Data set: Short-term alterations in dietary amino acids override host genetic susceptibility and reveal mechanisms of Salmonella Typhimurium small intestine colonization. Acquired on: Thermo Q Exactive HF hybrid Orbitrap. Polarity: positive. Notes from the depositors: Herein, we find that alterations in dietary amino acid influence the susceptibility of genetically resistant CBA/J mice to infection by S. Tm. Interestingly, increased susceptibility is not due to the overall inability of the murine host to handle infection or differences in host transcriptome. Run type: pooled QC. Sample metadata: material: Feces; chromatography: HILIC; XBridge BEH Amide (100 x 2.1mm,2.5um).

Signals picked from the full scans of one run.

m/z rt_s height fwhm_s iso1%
326.2074 279 7.3e5 37 20
212.1032 279 6.3e5 10 10
154.0976 279 4.6e5 10 -
202.1076 279 4.4e5 10 -
304.1771 279 2.9e5 9 -
664.4007 280 4.7e5 8 37
371.1926 280 3.3e5 7 -
193.1086 280 3.0e5 9 -
215.1029 282 2.2e6 7 10
642.4187 282 2.1e6 8 37
233.1134 282 1.8e6 7 10
255.0953 282 1.4e6 7 11
278.1713 282 8.1e5 6 -
120.0656 282 7.1e5 7 -
290.1600 282 4.0e5 7 -
347.0909 282 3.5e5 8 -
332.2181 283 2.0e6 10 17
441.3728 283 5.2e5 7 34
487.2017 283 4.8e5 6 -
423.3623 283 4.1e5 7 34
277.1507 283 3.4e5 6 -
930.5432 283 3.3e5 7 43
330.1659 283 3.3e5 7 -
143.1181 283 2.9e5 11 -
437.2033 285 1.3e6 6 -
935.4976 285 5.7e5 8 51
782.9113 285 4.6e5 11 82
184.0719 285 3.7e5 7 -
748.4242 285 3.6e5 7 46
550.3239 286 1.7e6 8 31
118.0650 286 7.5e5 4 -
463.2577 286 6.4e5 10 26
92.0372 286 5.8e5 176 -
405.2159 286 4.5e5 12 -
398.1923 286 4.4e5 8 -
281.0989 286 4.1e5 7 -
154.0613 286 3.5e5 7 -
791.4238 286 3.3e5 8 103
510.3289 286 3.2e5 15 29
302.2075 288 2.4e6 12 16
128.1307 288 1.2e6 5 -
495.2813 288 8.6e5 8 25
132.0805 288 6.8e5 5 -
506.2968 288 6.7e5 9 32
334.1785 288 5.8e5 9 20
218.0926 288 4.1e5 8 -
530.2980 288 3.6e5 18 -
175.0867 288 3.2e5 8 -
499.2552 288 3.2e5 7 -
237.1348 288 3.1e5 11 -
288.1918 289 2.5e6 8 13
159.0918 289 2.5e6 8 14
146.0602 289 2.1e6 8 9
373.2445 289 1.7e6 16 -
484.3132 289 1.5e6 6 29
157.0762 289 1.2e6 8 12
144.0809 289 1.1e6 9 14
358.1609 289 9.8e5 7 19
492.2817 289 8.5e5 7 34
562.2510 289 7.7e5 6 -
242.1864 289 7.2e5 8 17
310.1737 289 7.2e5 6 -
421.2434 289 6.4e5 8 -
431.1927 289 6.3e5 6 -
120.0752 289 5.7e5 5 -
405.1769 289 5.3e5 5 -
360.1917 289 5.3e5 47 -
206.0948 289 5.0e5 8 -
170.0600 289 4.9e5 8 -
433.2449 289 3.5e5 21 -
162.1107 289 3.4e5 8 -
793.9015 289 3.1e5 10 79
117.0572 289 3.0e5 6 -
141.0340 289 2.9e5 9 -
412.2059 290 1.3e6 6 -
399.2603 290 1.1e6 9 21
392.1814 290 5.8e5 10 25
314.2074 290 5.3e5 20 25
563.3188 290 4.9e5 6 24
366.1660 290 4.6e5 6 -
130.0652 290 4.6e5 9 -
380.1430 290 4.2e5 6 -
219.0877 290 4.0e5 9 -
523.2401 290 3.9e5 8 -
77.0388 290 3.9e5 8 -
143.0731 290 3.7e5 8 -
221.0922 290 3.7e5 8 -
374.2286 290 3.2e5 16 -
245.1610 290 3.0e5 6 -
131.0492 291 2.2e6 8 9
227.0792 291 2.0e6 8 15
149.0598 291 1.7e6 8 15
173.1304 291 1.5e6 8 -
387.2603 291 1.3e6 8 20
107.0492 291 1.3e6 8 -
565.1553 291 1.3e6 10 27
127.1247 291 1.2e6 5 -
91.0545 291 1.1e6 9 -
167.0833 291 9.1e5 8 -
145.1337 291 8.1e5 9 -
239.1367 291 6.8e5 6 -
215.1392 291 6.7e5 9 -
617.2719 291 6.1e5 6 -
324.1895 291 5.2e5 9 -
186.0874 291 4.9e5 8 -
249.0612 291 4.3e5 6 -
544.3338 291 4.1e5 6 21
526.2875 291 3.8e5 10 -
481.2592 291 3.6e5 8 -
529.3346 291 3.5e5 10 -
477.2706 291 3.4e5 18 -
558.2366 291 3.1e5 9 -
524.2542 292 2.0e6 8 23
514.3235 292 1.1e6 9 28
607.3816 292 1.0e6 9 46
587.1368 292 8.9e5 8 27
546.2362 292 7.2e5 8 -
630.3827 292 5.8e5 8 -
366.2024 292 5.2e5 16 -
165.5461 292 5.2e5 6 34
166.6294 292 4.9e5 5 -
395.2267 292 4.6e5 13 18
543.3503 292 4.5e5 10 29
681.3787 292 4.3e5 9 35
121.0778 292 4.0e5 8 -
273.1444 292 3.9e5 8 -
374.2482 292 3.3e5 14 -
93.0702 292 3.3e5 9 -
652.3643 292 3.2e5 6 -
425.2758 292 2.9e5 15 -
451.2528 294 1.2e6 8 22
232.1293 294 7.9e5 6 -
428.2048 294 6.5e5 8 29
210.0502 294 4.1e5 8 -
536.3061 294 3.9e5 13 30
664.3152 294 3.7e5 6 -
789.4510 295 7.0e5 8 48
162.0762 295 5.4e5 8 -
407.2279 295 3.9e5 13 41
417.2704 295 3.9e5 9 -
534.2561 295 3.5e5 6 -
889.4064 295 3.4e5 5 -
867.4247 295 3.0e5 7 62
738.3818 295 3.0e5 11 -
128.1311 296 2.6e6 6 -
256.1768 296 1.3e6 8 15
385.2445 296 6.4e5 18 21
320.1639 296 6.2e5 14 20
369.1768 296 4.7e5 8 -
262.1650 296 3.4e5 5 -
444.2817 296 3.3e5 12 -
811.4320 296 3.1e5 8 58
201.0982 296 3.0e5 8 -
164.1282 298 9.0e5 8 -
456.2817 298 6.9e5 12 28
500.2716 298 6.3e5 7 28
534.2954 298 6.2e5 8 26
346.2337 298 5.9e5 14 -
131.7184 298 5.4e5 8 -
679.3833 298 5.0e5 7 45
132.4872 298 4.9e5 8 -
391.1593 298 3.9e5 9 -
141.0659 299 1.4e6 8 7
403.2187 299 1.4e6 7 22
133.0992 299 1.0e6 8 -
513.2375 299 5.4e5 7 23
123.0553 299 4.5e5 7 -
504.2815 299 4.3e5 10 26
303.1318 299 3.2e5 7 -
478.2632 299 3.1e5 11 -
87.0939 299 3.0e5 7 -
392.2027 300 2.2e6 7 -
663.3885 300 1.6e6 7 29
302.1499 300 1.5e6 8 17
470.2974 300 8.7e5 11 23
157.1085 300 8.0e5 8 -
148.0606 300 7.8e5 7 -
285.1209 300 7.8e5 8 13
358.1972 300 6.2e5 14 22
794.4849 300 6.2e5 7 51
272.1240 300 5.7e5 8 -
176.0918 300 5.2e5 7 -
294.1061 300 4.8e5 7 -
685.3706 300 4.7e5 7 -
647.3939 300 4.5e5 10 42
498.2908 300 4.2e5 7 -
241.0794 300 4.0e5 5 -
576.2581 300 2.9e5 5 -
549.3210 302 1.7e6 8 30
359.2288 302 1.6e6 24 18
650.3845 302 1.1e6 7 32
305.1455 302 7.8e5 7 -
553.3345 302 6.1e5 10 27
381.2107 302 5.8e5 19 -
443.1160 302 5.5e5 7 -
532.2942 302 4.2e5 11 38
560.3116 302 3.6e5 8 36
432.2239 302 3.1e5 7 -
642.3484 302 3.1e5 5 -
488.3077 302 3.1e5 8 27
575.3180 302 3.0e5 8 -
587.1586 303 2.4e6 7 23
565.1768 303 2.1e6 7 28
244.0929 303 1.9e6 8 -
112.0505 303 1.8e6 6 -
421.1340 303 6.1e5 8 24
366.2027 303 6.1e5 8 15
391.2006 303 6.1e5 7 -
266.0747 303 4.3e5 7 -
127.0391 303 4.2e5 7 -
696.2709 303 4.1e5 7 37
487.1786 303 3.7e5 6 -
101.0599 303 3.0e5 6 -
276.1706 303 3.0e5 7 -
541.3344 303 3.0e5 10 -
172.1082 305 2.2e6 7 10
713.4558 305 2.0e6 6 38
118.0862 305 2.0e6 7 -
433.1342 305 1.0e6 7 16
447.0922 305 5.8e5 11 25
678.4181 306 5.0e5 16 36
255.1581 306 4.2e5 9 -
587.1370 307 3.9e5 10 33
725.3346 307 3.4e5 7 48
195.1130 307 2.9e5 9 -
305.0769 309 1.8e6 7 -
531.3101 309 1.2e6 9 26
259.1290 309 5.6e5 9 -
544.3125 309 5.3e5 10 30
384.1766 309 4.2e5 7 -
616.2223 309 3.4e5 6 -
455.2500 309 3.1e5 11 -
412.1651 309 3.1e5 11 24
145.1085 310 1.7e6 7 5
288.1919 310 1.5e6 9 -
313.1217 310 1.2e6 7 15
204.0327 310 8.9e5 7 -
581.2754 310 7.3e5 7 28
365.1919 310 7.1e5 9 -
116.0706 310 6.8e5 27 -
727.8434 310 5.7e5 7 65
289.1395 310 5.2e5 7 -
227.1027 310 4.9e5 37 -
364.1872 310 3.6e5 24 -
201.0984 310 3.0e5 9 -
635.3821 312 1.1e6 7 69
965.5084 312 9.0e5 13 54
100.0759 312 6.4e5 10 -
600.2917 312 6.2e5 24 -
464.2503 312 4.4e5 10 30
402.1608 312 4.3e5 7 -
584.2547 312 4.0e5 7 -
104.8339 312 3.0e5 6 -
345.2133 313 1.7e6 12 17
325.1395 313 1.1e6 9 16
280.1657 313 3.0e5 7 -
461.2428 315 8.7e5 10 33
183.0800 315 8.0e5 7 -
516.2288 315 6.2e5 7 -
800.4877 315 5.5e5 7 -
367.1954 315 4.5e5 12 -
294.1815 315 4.1e5 7 -
407.1160 315 4.0e5 7 -
374.2286 315 3.5e5 15 23
304.1393 315 3.1e5 7 -
359.2289 316 2.7e6 7 16
237.1235 316 2.1e6 7 13
276.1345 316 9.7e5 9 16
318.2024 316 9.0e5 17 -
609.2513 316 8.3e5 7 36
517.2777 316 8.2e5 7 38
330.2024 316 6.6e5 16 15
210.0374 316 6.3e5 6 -
679.3837 316 6.2e5 9 32
426.1807 316 6.1e5 9 21
435.1475 316 5.7e5 7 -
841.4823 316 5.3e5 14 54
381.2110 316 5.2e5 7 -
445.2660 316 4.4e5 7 -
575.3187 316 4.4e5 7 -
251.1367 316 3.9e5 10 -
150.1126 316 3.5e5 9 -
514.3241 316 3.3e5 7 -
246.1086 316 2.9e5 7 -
225.1211 318 1.2e6 7 -
565.2983 318 1.1e6 6 29
644.3942 318 9.7e5 6 41
300.1919 318 9.1e5 15 17
614.3873 318 6.7e5 6 29
320.1637 318 6.6e5 6 -
416.2294 318 6.3e5 9 18
389.2393 318 6.2e5 10 17
133.0993 318 5.8e5 7 -
347.0948 318 5.7e5 6 -
456.2075 318 5.1e5 7 -
431.2861 318 5.0e5 6 -
587.2814 318 4.8e5 6 33
693.3632 318 4.6e5 6 -
543.3503 318 3.7e5 6 -
247.1768 318 3.5e5 6 -
415.2551 318 3.3e5 10 -
403.2552 319 2.8e6 7 21
284.0990 319 1.8e6 6 -
131.1180 319 1.0e6 7 -
425.2371 319 9.4e5 7 18
152.0568 319 8.9e5 7 -
556.2768 319 8.4e5 6 -
378.1874 319 8.1e5 6 -
269.0745 319 7.0e5 6 -
227.1392 319 7.0e5 9 15
312.1918 319 5.9e5 15 -
601.2971 319 5.3e5 10 45
306.0809 319 4.8e5 9 -
247.0927 319 4.7e5 7 -
352.1863 319 4.5e5 9 38
276.1443 319 4.4e5 6 -
502.3238 319 4.3e5 6 -
114.0914 319 3.9e5 9 -
435.2969 319 3.7e5 6 -
212.1031 319 3.6e5 7 -
176.1283 319 3.4e5 9 -
599.3403 319 3.1e5 13 37
405.2721 319 3.0e5 6 -
202.1188 320 1.3e6 12 9
158.1177 320 1.3e6 7 7
274.1761 320 9.6e5 7 -
599.3166 320 9.2e5 6 -
228.1709 320 7.1e5 7 -
959.5209 320 7.0e5 6 -
310.1738 320 6.9e5 6 -
416.2505 320 6.9e5 7 21
264.1442 320 5.3e5 7 -
332.2181 320 5.2e5 10 17
449.2398 320 3.8e5 7 -
218.0926 320 3.1e5 6 -
281.1497 322 1.4e6 6 17
84.9117 322 9.4e5 6 -
615.2908 322 8.5e5 4 -
247.1113 322 6.5e5 7 -
326.1477 322 6.0e5 4 -
86.9091 322 3.5e5 6 -
350.1742 322 3.4e5 7 -
199.1191 322 3.2e5 7 -
234.0875 322 3.1e5 4 -
311.1602 323 8.7e5 8 17
241.0950 323 3.8e5 10 -
248.1494 325 1.1e6 6 -
260.0533 325 5.4e5 10 -
307.1653 326 4.2e5 6 21
124.9227 328 1.3e6 5 -
628.6913 328 3.3e5 7 -
458.7699 330 1.3e6 7 -
542.7315 330 1.2e6 7 -
208.8841 330 7.1e5 7 -
374.8086 330 7.0e5 7 -
626.6928 330 6.3e5 6 -
460.7680 330 5.9e5 7 -
544.7297 330 5.7e5 6 -
710.6540 330 5.3e5 6 14
794.6154 330 4.0e5 7 -
796.6138 330 3.1e5 6 -
878.5771 330 2.9e5 6 -
144.1020 331 2.4e6 4 10
182.0580 331 6.0e5 4 -
257.0535 331 3.9e5 9 -
513.2995 332 1.5e6 9 35
309.9315 332 8.0e5 5 -
393.8928 332 7.5e5 5 -
552.2301 332 5.1e5 6 29
227.9682 332 4.5e5 5 -
104.0530 334 2.2e6 6 -
684.3563 334 1.1e6 9 41
433.2659 334 5.4e5 6 -
135.0277 334 5.0e5 6 -
162.1239 334 4.6e5 6 -
102.0551 334 4.6e5 6 -
419.2500 334 3.0e5 5 -
226.1551 335 2.3e6 8 14
117.7619 335 8.4e5 6 27
209.9962 335 4.3e5 6 -
140.0683 336 1.0e6 6 -
257.1473 336 8.6e5 5 -
722.3120 336 7.0e5 9 37
118.1107 336 4.3e5 8 -
312.1319 337 1.5e6 5 -
324.1320 337 1.1e6 5 -
204.1232 337 1.0e6 9 -
271.1054 337 1.0e6 5 -
389.2394 337 9.4e5 8 17
342.1425 337 8.3e5 4 -
106.0863 337 8.2e5 5 -
427.1954 337 7.3e5 5 -
382.2447 337 5.3e5 6 -
213.1235 337 4.0e5 7 -
745.3069 337 3.0e5 5 -
332.2180 338 8.2e5 6 -
486.2923 338 7.2e5 6 -
634.2115 338 4.7e5 8 -
262.1188 338 4.3e5 6 -
373.2445 338 4.2e5 6 -
